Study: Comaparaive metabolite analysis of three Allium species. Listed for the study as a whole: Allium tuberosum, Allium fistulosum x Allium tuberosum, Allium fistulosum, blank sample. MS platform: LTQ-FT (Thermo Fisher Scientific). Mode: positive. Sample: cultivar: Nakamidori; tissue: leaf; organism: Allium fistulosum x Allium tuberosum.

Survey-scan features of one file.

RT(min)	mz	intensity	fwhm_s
49.22	309.998	4.2e4	54
49.22	702.459	2.1e4	15
49.22	1364.777	1.6e4	70
49.24	1139.695	2.5e4	23
49.24	756.488	2.1e4	64
49.24	1310.753	2.0e4	7
49.27	378.029	4.3e4	34
49.29	469.355	5.0e4	23
49.29	609.313	1.7e4	64
49.32	463.138	4.6e4	7
49.34	785.580	2.7e4	47
49.34	810.940	2.5e4	66
49.37	743.194	2.3e4	12
49.37	537.159	2.3e4	15
49.39	463.126	6.1e4	13
49.39	249.206	2.2e4	68
49.42	757.577	2.9e4	56
49.46	371.102	3.3e4	84
49.46	718.469	2.2e4	15
49.46	797.166	2.1e4	28
49.46	470.358	1.8e4	64
49.46	687.186	1.7e4	39
49.49	628.185	2.3e4	54
49.49	600.422	2.0e4	29
49.51	611.159	2.0e4	87
49.54	409.274	4.2e4	13
49.54	926.273	1.9e4	15
49.54	617.409	1.7e4	7
49.56	602.420	7.6e4	25
49.56	1110.631	4.4e4	31
49.56	612.169	4.1e4	305
49.56	613.167	4.1e4	286
49.56	541.283	2.7e4	13
49.59	617.422	1.2e5	31
49.59	717.513	2.1e4	25
49.61	641.299	2.8e4	7
49.63	599.401	4.8e4	41
49.63	617.411	1.6e4	13
49.66	1111.132	5.4e4	26
49.66	601.448	2.2e4	20
